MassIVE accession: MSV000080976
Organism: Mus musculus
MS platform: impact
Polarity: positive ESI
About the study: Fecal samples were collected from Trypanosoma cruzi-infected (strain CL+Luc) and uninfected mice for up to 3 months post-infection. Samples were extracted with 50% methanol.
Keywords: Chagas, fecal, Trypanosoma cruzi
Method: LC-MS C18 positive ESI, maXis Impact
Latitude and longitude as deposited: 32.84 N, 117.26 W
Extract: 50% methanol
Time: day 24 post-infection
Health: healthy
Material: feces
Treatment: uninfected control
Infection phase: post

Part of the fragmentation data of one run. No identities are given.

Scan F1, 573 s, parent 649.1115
> 15 %: [117.095, 175.137, 87.049, 447.291, 389.250, 157.127, 99.086, 624.748, 115.079, 563.372, 133.089, 505.334, 233.180, 177.118]

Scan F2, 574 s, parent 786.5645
> 15 %: [117.095, 447.294, 563.376, 175.137, 621.417, 505.336, 389.255, 679.461, 233.178, 766.507, 766.175, 115.080, 186.128, 737.499]

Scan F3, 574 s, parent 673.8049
> 15 %: [672.184, 671.935, 117.095, 133.090, 175.136, 87.050, 115.079, 99.086, 108.090, 671.431, 563.374, 157.126, 233.178, 671.101]

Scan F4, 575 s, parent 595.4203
> 15 %: [117.094, 389.255, 447.296, 175.135, 391.240, 115.078, 449.266, 108.090, 505.336, 87.048, 233.178, 563.377, 592.382, 157.126]

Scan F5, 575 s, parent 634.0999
> 15 %: [117.095, 175.135, 447.295, 563.372, 621.427, 389.255, 505.330, 409.269, 87.050, 610.412, 233.177, 115.081, 446.286, 313.200]

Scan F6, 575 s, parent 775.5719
> 15 %: [447.294, 389.253, 117.095, 505.335, 563.378, 175.136, 621.418, 679.461, 233.178, 737.505, 157.126, 331.212, 157.108, 313.201]

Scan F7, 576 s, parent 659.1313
> 15 %: [117.095, 133.089, 175.137, 89.065, 656.419, 233.178, 157.125, 656.088, 87.050, 447.299, 99.085, 115.080, 505.338, 389.255]

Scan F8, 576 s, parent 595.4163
> 15 %: [117.096, 447.294, 389.253, 505.337, 157.125, 87.050, 391.232, 563.378, 133.091, 142.942, 115.080, 157.108, 313.199, 449.273]

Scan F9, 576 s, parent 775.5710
> 15 %: [447.294, 117.095, 505.336, 389.252, 175.136, 563.379, 621.418, 679.458, 737.501, 157.126, 233.178, 331.213, 186.127, 115.079]

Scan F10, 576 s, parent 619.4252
> 15 %: [540.008, 117.095, 558.021, 477.990, 447.294, 175.138, 389.253, 115.082, 393.973, 99.085, 475.995, 600.408, 563.379, 157.127]

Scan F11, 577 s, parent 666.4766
> 15 %: [663.434, 663.769, 117.095, 664.101, 664.437, 447.289, 389.251, 505.332, 662.957, 175.136, 133.090, 563.374, 664.771, 157.126]

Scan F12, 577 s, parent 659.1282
> 15 %: [117.096, 175.136, 447.294, 505.334, 99.085, 87.049, 389.253, 115.080, 133.091, 233.177, 89.064, 563.373, 407.227, 157.126]

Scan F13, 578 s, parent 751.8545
> 15 %: [117.095, 175.136, 108.091, 697.796, 157.126, 697.456, 698.123, 115.079, 233.178, 87.048, 679.460, 166.093, 621.417, 389.246]

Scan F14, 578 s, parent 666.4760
> 15 %: [663.434, 664.099, 117.096, 663.767, 447.288, 389.249, 505.328, 664.433, 175.137, 563.376, 349.187, 418.257, 87.049, 133.089]

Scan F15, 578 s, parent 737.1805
> 15 %: [117.096, 735.509, 133.091, 175.136, 505.333, 157.126, 683.117, 389.255, 734.135, 177.117, 734.468, 496.331, 682.774, 115.080]

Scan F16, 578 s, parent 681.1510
> 15 %: [659.110, 658.771, 679.453, 678.106, 678.440, 659.442, 117.095, 563.377, 677.760, 447.294, 659.778, 678.777, 115.080, 175.136]

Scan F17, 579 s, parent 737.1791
> 15 %: [117.094, 175.136, 735.508, 133.090, 683.115, 99.086, 115.080, 87.050, 157.126, 682.780, 233.176, 389.250, 409.273, 89.066]

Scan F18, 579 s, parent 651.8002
> 15 %: [648.691, 648.759, 648.940, 649.429, 650.171, 649.093, 175.136, 648.436, 447.297, 649.920, 117.094, 389.254, 649.763, 649.191]

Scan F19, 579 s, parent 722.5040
> 15 %: [117.095, 719.458, 175.138, 133.090, 99.084, 719.792, 720.467, 668.437, 177.117, 87.048, 157.128, 668.774, 115.078, 668.110]

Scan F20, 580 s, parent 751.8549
> 15 %: [117.096, 175.139, 233.176, 115.079, 157.126, 505.335, 108.089, 447.294, 563.377, 389.252, 87.048, 737.500, 99.085, 621.417]

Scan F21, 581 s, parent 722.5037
> 15 %: [133.090, 117.095, 175.137, 719.463, 668.107, 99.085, 87.049, 505.323, 89.065, 157.126, 115.079, 668.441, 668.781, 449.276]

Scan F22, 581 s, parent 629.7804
> 15 %: [628.159, 627.911, 117.095, 175.137, 157.126, 389.252, 626.675, 87.049, 447.295, 377.219, 626.422, 108.091, 233.177, 505.333]

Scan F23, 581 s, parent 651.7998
> 15 %: [648.940, 648.688, 648.438, 117.095, 389.253, 649.091, 649.424, 629.759, 505.336, 649.191, 648.756, 650.174, 447.294, 175.136]

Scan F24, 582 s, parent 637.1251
> 15 %: [117.096, 634.414, 634.083, 389.254, 447.296, 634.751, 175.137, 432.273, 461.295, 635.415, 505.335, 403.254, 635.087, 490.313]

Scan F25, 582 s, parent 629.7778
> 15 %: [628.161, 627.908, 117.096, 175.136, 389.251, 447.295, 87.049, 157.127, 563.377, 626.672, 505.336, 133.092, 621.424, 115.080]

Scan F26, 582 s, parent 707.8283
> 15 %: [117.095, 175.136, 115.080, 133.090, 653.433, 157.127, 87.049, 233.180, 705.120, 704.784, 653.766, 505.339, 705.452, 177.115]

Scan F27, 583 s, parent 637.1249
> 15 %: [117.095, 447.294, 634.084, 175.137, 389.253, 505.335, 634.417, 635.088, 133.090, 377.217, 635.414, 432.275, 432.773, 461.292]

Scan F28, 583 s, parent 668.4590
> 15 %: [117.095, 644.098, 175.138, 644.432, 447.288, 505.332, 389.250, 644.769, 563.378, 133.090, 621.413, 186.128, 313.202, 99.085]

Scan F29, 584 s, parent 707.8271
> 15 %: [117.095, 133.091, 99.085, 175.139, 653.769, 115.080, 87.048, 505.335, 563.376, 389.242, 705.117, 89.064, 447.291, 108.091]

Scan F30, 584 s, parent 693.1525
> 15 %: [117.096, 691.478, 133.090, 690.467, 175.135, 690.109, 177.115, 157.125, 505.334, 477.305, 419.265, 99.085, 115.079, 233.179]

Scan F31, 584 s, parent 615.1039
> 15 %: [447.296, 175.138, 117.095, 505.336, 389.253, 391.235, 157.127, 449.272, 87.049, 563.381, 108.091, 507.316, 166.131, 613.400]

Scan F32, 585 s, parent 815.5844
> 15 %: [117.095, 563.378, 447.296, 813.562, 813.227, 737.504, 175.136, 812.893, 621.420, 505.335, 389.252, 764.529, 186.128, 679.458]

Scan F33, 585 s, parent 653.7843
> 15 %: [117.095, 447.295, 629.426, 505.333, 175.137, 87.048, 629.755, 99.085, 389.253, 630.091, 409.265, 651.428, 634.435, 108.089]

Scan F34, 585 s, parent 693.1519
> 15 %: [691.479, 117.096, 99.085, 175.136, 115.080, 447.290, 157.127, 133.089, 505.335, 509.295, 87.049, 233.177, 567.335, 690.461]

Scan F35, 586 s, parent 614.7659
> 15 %: [117.095, 389.253, 447.293, 505.335, 115.079, 157.126, 563.375, 87.049, 175.137, 313.201, 371.243, 391.233, 446.288, 99.084]

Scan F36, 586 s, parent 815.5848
> 15 %: [813.227, 447.294, 812.892, 117.095, 389.253, 505.337, 679.460, 563.378, 175.136, 813.561, 737.503, 621.423, 764.531, 756.504]

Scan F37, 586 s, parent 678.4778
> 15 %: [675.439, 675.691, 675.941, 117.095, 175.136, 676.191, 676.441, 133.090, 157.127, 99.085, 115.080, 233.178, 675.763, 391.234]

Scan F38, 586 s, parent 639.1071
> 15 %: [637.433, 117.096, 447.293, 409.267, 389.253, 175.135, 505.335, 615.083, 637.194, 614.744, 615.412, 186.128, 133.091]
≤ 15 %: [636.940]

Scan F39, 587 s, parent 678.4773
> 15 %: [675.689, 675.441, 675.938, 175.136, 117.095, 676.192, 115.080, 133.090, 99.085, 447.293, 233.178, 676.440, 157.125, 563.380]

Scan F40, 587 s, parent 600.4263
> 15 %: [117.096, 108.090, 505.337, 389.256, 447.296, 175.137, 87.049, 157.126, 563.382, 115.080, 405.254, 448.298, 137.110, 331.210]

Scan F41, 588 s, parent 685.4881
> 15 %: [683.115, 682.775, 683.448, 117.096, 505.328, 447.289, 389.246, 683.781, 563.376, 175.137, 133.089, 663.447, 157.125, 629.421]

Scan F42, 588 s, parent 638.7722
> 15 %: [117.096, 447.294, 389.249, 635.410, 505.331, 175.134, 87.049, 133.090, 115.081, 313.195, 615.084, 614.739, 409.268, 461.291]

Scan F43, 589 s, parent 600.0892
> 15 %: [117.094, 447.296, 175.136, 505.337, 389.252, 563.378, 115.078, 596.920, 419.262, 255.160, 87.048, 453.295, 347.206, 108.091]

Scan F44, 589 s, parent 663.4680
> 15 %: [175.135, 117.095, 505.332, 87.049, 447.291, 389.252, 108.091, 157.125, 115.079, 661.436, 99.084, 89.064, 177.117, 563.377]

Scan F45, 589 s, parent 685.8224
> 15 %: [663.781, 447.288, 117.096, 175.137, 683.449, 389.248, 505.327, 663.445, 683.114, 563.372, 664.117, 682.782, 476.299, 418.256]

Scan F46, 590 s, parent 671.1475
> 15 %: [447.294, 669.463, 117.095, 668.106, 668.438, 389.254, 668.775, 175.137, 505.335, 115.080, 425.262, 483.305, 512.326, 454.284]

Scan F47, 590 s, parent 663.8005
> 15 %: [117.095, 447.294, 505.335, 175.136, 157.127, 389.256, 563.374, 115.079, 621.416, 87.049, 99.085, 108.091, 537.325, 133.090]

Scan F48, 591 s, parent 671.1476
> 15 %: [117.096, 668.774, 175.137, 389.252, 447.295, 668.437, 669.469, 668.099, 648.771, 425.265, 505.337, 409.268, 454.285, 363.200]

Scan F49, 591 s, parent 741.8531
> 15 %: [117.096, 175.137, 133.091, 688.117, 115.079, 739.481, 687.465, 687.789, 157.126, 233.178, 177.117, 739.147, 87.051, 99.084]

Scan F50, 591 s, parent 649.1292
> 15 %: [117.096, 175.137, 447.298, 157.126, 99.086, 115.079, 389.255, 505.334, 233.178, 133.091, 493.304, 108.091, 551.345, 609.380]

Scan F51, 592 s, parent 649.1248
> 15 %: [117.095, 447.294, 175.135, 108.090, 115.080, 157.126, 389.251, 87.049, 647.450, 563.378, 99.085, 505.338, 233.177, 609.386]

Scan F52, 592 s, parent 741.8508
> 15 %: [117.095, 175.136, 157.127, 687.450, 133.091, 99.084, 687.783, 115.080, 739.480, 87.049, 233.179, 727.160, 534.342, 108.091]

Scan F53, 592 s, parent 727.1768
> 15 %: [117.094, 115.080, 672.775, 133.090, 723.477, 87.049, 99.085, 175.136, 724.471, 157.127, 405.246, 678.125, 673.109, 707.466]

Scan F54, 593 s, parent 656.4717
> 15 %: [653.428, 447.293, 117.096, 653.676, 389.254, 432.278, 654.095, 653.927, 175.136, 505.333, 654.431, 490.314, 461.291, 653.764]

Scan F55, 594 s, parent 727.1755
> 15 %: [117.096, 673.115, 157.126, 133.089, 99.085, 87.049, 439.276, 410.260, 678.455, 175.136, 461.293, 108.092, 89.064, 483.315]

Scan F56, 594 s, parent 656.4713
> 15 %: [653.430, 447.293, 389.255, 117.095, 432.271, 653.675, 175.136, 654.102, 634.092, 653.931, 505.333, 654.430, 634.430, 461.295]

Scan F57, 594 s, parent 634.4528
> 15 %: [631.664, 631.412, 631.914, 632.165, 632.422, 117.095, 175.137, 108.091, 157.127, 505.335, 115.079, 389.254, 447.293, 87.049]

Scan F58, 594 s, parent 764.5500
> 15 %: [712.479, 712.141, 741.828, 742.162, 741.494, 712.813, 467.309, 409.271, 117.095, 438.287, 525.354, 737.498, 175.136, 447.294]

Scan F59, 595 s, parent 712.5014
> 15 %: [117.095, 99.084, 175.136, 709.456, 133.089, 710.125, 115.080, 157.128, 658.436, 710.467, 695.457, 475.306, 89.064, 658.103]

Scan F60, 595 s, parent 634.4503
> 15 %: [631.663, 631.413, 631.913, 117.095, 389.252, 447.294, 175.137, 505.335, 632.167, 157.126, 87.049, 621.422, 108.091, 115.079]

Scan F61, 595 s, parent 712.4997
> 15 %: [117.096, 133.090, 175.135, 87.049, 710.472, 115.080, 658.438, 157.127, 709.468, 419.262, 658.103, 410.263, 695.453, 447.286]

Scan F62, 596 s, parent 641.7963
> 15 %: [447.295, 389.252, 117.095, 439.280, 409.270, 175.137, 639.421, 468.303, 505.335, 410.260, 233.177, 497.324, 449.271, 438.289]

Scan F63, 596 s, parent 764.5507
> 15 %: [712.477, 712.142, 712.812, 741.830, 742.164, 741.493, 467.311, 438.292, 117.096, 409.269, 447.295, 737.500, 496.333, 554.375]

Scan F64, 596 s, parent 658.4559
> 15 %: [634.092, 634.427, 447.295, 117.095, 389.253, 432.272, 505.333, 634.760, 490.321, 133.090, 519.336, 313.198, 563.378, 175.136]

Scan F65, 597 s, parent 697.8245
> 15 %: [695.969, 696.218, 117.097, 695.470, 175.136, 87.049, 133.091, 108.091, 115.080, 695.738, 694.782, 89.065, 333.188, 477.306]

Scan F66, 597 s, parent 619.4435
> 15 %: [540.007, 175.137, 117.096, 108.090, 477.991, 447.293, 389.252, 505.333, 157.125, 405.245, 233.179, 563.378, 115.080, 137.111]

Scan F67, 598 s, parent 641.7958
> 15 %: [389.254, 447.291, 117.094, 410.260, 439.281, 639.418, 468.304, 505.333, 526.341, 619.753, 115.079, 175.137, 409.270, 497.317]

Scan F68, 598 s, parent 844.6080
> 15 %: [842.581, 842.248, 790.528, 841.924, 790.191, 842.915, 790.859, 841.580, 447.293, 621.421, 117.095, 505.336, 679.461, 563.380]

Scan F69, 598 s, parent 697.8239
> 15 %: [696.220, 117.096, 695.969, 695.474, 175.135, 133.089, 108.091, 157.126, 233.178, 87.049, 115.080, 505.337, 695.231, 99.086]

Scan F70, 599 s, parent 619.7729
> 15 %: [540.007, 117.096, 447.294, 389.256, 505.334, 175.137, 108.091, 477.989, 87.048, 558.017, 157.127, 563.382, 233.178, 115.080]

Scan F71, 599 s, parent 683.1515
> 15 %: [679.697, 117.094, 175.138, 679.449, 108.091, 157.127, 87.049, 133.090, 389.251, 447.292, 115.080, 233.179, 446.285, 680.108]

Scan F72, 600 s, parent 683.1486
> 15 %: [117.095, 679.452, 175.137, 108.091, 679.703, 115.080, 447.295, 157.127, 99.084, 233.177, 563.375, 389.250, 505.338, 679.944]

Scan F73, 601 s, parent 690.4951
> 15 %: [117.096, 389.253, 688.120, 454.287, 447.294, 175.136, 425.264, 688.459, 687.789, 409.272, 483.304, 133.089, 668.452, 505.338]

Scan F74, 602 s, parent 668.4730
> 15 %: [117.096, 175.137, 115.080, 99.086, 157.127, 233.178, 108.091, 87.049, 389.254, 505.337, 447.292, 621.419, 477.308, 665.436]

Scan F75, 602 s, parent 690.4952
> 15 %: [447.296, 668.453, 668.115, 117.095, 389.253, 175.135, 483.305, 668.786, 505.335, 454.288, 396.245, 687.448, 563.381, 363.201]

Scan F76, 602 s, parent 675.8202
> 15 %: [674.206, 673.955, 117.095, 673.449, 389.253, 432.274, 673.113, 447.294, 175.137, 672.773, 403.252, 673.783, 409.269, 461.290]

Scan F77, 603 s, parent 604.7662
> 15 %: [447.297, 389.254, 117.096, 505.336, 175.136, 87.049, 157.127, 563.379, 108.090, 233.177, 186.128, 491.326, 99.086, 166.130]

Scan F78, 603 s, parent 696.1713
> 15 %: [692.793, 693.128, 692.459, 693.463]
≤ 15 %: [693.797, 117.095, 389.252, 447.298, 505.335, 175.136, 679.461, 563.379, 454.289, 621.420]

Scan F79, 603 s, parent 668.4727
> 15 %: [117.096, 447.296, 157.126, 175.137, 389.254, 108.091, 505.335, 233.178, 621.418, 99.085, 115.080, 563.379, 87.048, 133.090]

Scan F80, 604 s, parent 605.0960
> 15 %: [447.292, 603.419, 563.377, 175.138, 117.095, 389.253, 433.279, 505.339, 375.236, 313.200, 491.319, 87.049, 549.369, 233.179]

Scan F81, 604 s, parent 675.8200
> 15 %: [674.206, 673.955, 117.095, 175.137, 447.295, 673.450, 461.294, 377.216, 505.335, 403.251, 432.271, 490.312, 519.333, 389.256]

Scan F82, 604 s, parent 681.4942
> 15 %: [678.116, 678.453, 677.785, 678.788, 679.455, 447.292, 389.252]
≤ 15 %: [175.137, 679.120, 505.334, 621.417, 117.094, 667.424, 563.379]

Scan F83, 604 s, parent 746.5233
> 15 %: [117.096, 175.137, 99.085, 157.127, 743.745, 743.503, 87.049, 108.092, 743.015, 744.251, 744.006, 115.079, 133.090, 692.459]

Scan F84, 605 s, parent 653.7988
> 15 %: [117.095, 175.137, 447.293, 389.255, 108.090, 505.334, 99.085, 115.080, 652.194, 233.180, 621.416, 651.941, 87.049, 391.233]

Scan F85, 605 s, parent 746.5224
> 15 %: [175.136, 117.095, 743.495, 108.090, 115.080, 744.004, 743.757, 99.084, 157.124, 233.178, 679.453, 87.050, 447.294, 505.333]

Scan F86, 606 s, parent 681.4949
> 15 %: [678.117, 678.453, 677.783, 678.785, 679.458]
≤ 15 %: [447.295, 117.096, 505.335, 621.422, 389.249, 679.115, 677.451, 175.137, 563.378]

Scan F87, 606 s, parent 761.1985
> 15 %: [409.269, 447.295, 467.311, 438.290, 496.333, 117.095, 389.251, 496.836, 679.464, 525.352, 505.332, 525.857, 467.815, 438.791]

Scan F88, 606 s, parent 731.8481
> 15 %: [117.096, 133.089, 175.135, 682.790, 405.243, 505.328, 677.444, 115.080, 678.122, 157.128, 99.083, 391.233, 712.483, 403.252]

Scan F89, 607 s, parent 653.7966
> 15 %: [117.095, 447.294, 505.334, 389.251, 175.136, 157.125, 621.420, 563.380, 108.091, 652.189, 651.941, 405.248, 446.289, 115.079]

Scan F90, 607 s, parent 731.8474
> 15 %: [117.094, 133.090, 175.138, 677.448, 447.294, 157.127, 177.117, 677.786, 233.177, 99.085, 712.475, 419.262, 417.268, 87.049]

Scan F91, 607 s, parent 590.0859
> 15 %: [587.547, 447.293, 313.201, 505.334, 389.255, 175.137, 588.552, 99.085, 115.079, 117.096, 587.633, 108.090, 563.380, 87.050]
